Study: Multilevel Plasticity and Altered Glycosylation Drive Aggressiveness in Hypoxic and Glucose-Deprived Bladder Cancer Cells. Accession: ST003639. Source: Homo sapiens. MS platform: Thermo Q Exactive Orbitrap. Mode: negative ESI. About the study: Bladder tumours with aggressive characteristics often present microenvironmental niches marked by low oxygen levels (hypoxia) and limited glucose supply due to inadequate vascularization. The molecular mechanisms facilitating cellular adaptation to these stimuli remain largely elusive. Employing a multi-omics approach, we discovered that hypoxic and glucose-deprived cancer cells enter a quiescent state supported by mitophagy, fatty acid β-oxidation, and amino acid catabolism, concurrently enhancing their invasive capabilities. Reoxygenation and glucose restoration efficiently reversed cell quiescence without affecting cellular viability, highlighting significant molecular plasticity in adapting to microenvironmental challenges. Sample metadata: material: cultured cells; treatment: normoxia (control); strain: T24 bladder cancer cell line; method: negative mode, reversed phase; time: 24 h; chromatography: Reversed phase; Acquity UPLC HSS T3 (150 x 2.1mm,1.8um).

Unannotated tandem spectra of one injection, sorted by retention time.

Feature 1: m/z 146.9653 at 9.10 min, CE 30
61.987 100

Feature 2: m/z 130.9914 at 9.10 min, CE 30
61.987 100

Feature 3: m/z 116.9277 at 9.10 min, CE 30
66.009 6
73.028 3
90.009 1
99.925 25
100.925 1
116.928 100

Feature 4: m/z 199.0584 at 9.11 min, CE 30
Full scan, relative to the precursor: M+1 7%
61.987 100
164.914 6
191.992 4

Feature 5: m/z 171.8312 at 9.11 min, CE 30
61.987 8
99.925 14
115.920 13
134.865 85
136.862 100
154.947 50
164.921 11
171.831 11

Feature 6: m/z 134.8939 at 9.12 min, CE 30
61.987 3
77.077 2
99.925 3
109.052 4
134.894 100

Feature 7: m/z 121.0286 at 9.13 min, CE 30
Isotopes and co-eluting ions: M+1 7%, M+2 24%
61.987 45
93.033 7
107.883 5
121.029 100

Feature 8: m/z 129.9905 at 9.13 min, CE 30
61.987 100

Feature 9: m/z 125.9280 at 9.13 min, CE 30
53.448 6
54.353 6
79.108 7
112.407 8
125.928 100

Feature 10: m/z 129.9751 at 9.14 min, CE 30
61.987 100

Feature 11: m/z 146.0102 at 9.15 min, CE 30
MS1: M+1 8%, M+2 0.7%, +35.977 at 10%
61.987 100

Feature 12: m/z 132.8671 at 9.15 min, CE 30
61.987 8
68.995 100
112.985 32
115.920 13
132.867 91

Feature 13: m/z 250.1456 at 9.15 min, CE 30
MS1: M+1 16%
66.092 3
68.994 21
71.954 4
112.985 35
164.917 9
184.235 5
250.146 100

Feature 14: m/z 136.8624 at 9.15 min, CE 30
93.034 27
108.021 8
109.051 16
136.862 100

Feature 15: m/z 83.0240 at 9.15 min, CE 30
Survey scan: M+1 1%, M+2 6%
57.156 4
66.678 4
66.958 8
72.376 4
83.024 100

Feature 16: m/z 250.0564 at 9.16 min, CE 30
68.064 10
68.995 100
89.946 12
112.985 94
164.917 32

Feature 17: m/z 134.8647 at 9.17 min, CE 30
65.013 3
84.064 2
110.116 2
127.903 2
134.865 100

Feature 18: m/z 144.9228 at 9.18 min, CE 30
79.956 5
80.995 48
83.049 11
99.081 11
101.060 8
115.920 100
116.928 6

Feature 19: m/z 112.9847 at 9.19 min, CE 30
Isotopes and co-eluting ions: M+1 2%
68.995 100

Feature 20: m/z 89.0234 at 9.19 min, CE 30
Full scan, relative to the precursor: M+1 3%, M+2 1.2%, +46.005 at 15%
59.124 3
80.619 3
89.023 100

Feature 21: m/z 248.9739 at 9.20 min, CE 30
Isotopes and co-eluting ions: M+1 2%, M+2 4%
133.043 54
164.870 59
164.920 100
248.975 97

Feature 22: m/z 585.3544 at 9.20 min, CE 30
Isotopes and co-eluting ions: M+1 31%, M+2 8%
61.987 100
164.915 4
231.002 5
231.193 4
420.661 4
431.995 5

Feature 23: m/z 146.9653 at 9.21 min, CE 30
61.987 100

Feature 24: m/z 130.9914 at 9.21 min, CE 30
61.987 100

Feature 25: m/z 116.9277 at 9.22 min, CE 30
59.013 1
66.008 5
73.028 2
90.009 2
99.925 22
100.925 1
116.928 100

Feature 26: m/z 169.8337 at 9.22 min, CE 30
132.867 29
134.865 100
164.922 7
169.834 13

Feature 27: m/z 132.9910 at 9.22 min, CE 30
68.995 100
112.985 31
115.920 16

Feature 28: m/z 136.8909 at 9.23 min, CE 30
58.998 4
93.034 7
109.051 9
121.086 4
136.891 100

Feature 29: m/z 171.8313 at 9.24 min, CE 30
61.987 6
72.922 4
99.925 8
115.920 12
134.865 96
136.862 100
154.947 30
164.922 9
171.831 8

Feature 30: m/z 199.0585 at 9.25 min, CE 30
61.987 100
108.108 4
136.863 5
162.839 27
164.836 29
164.925 7
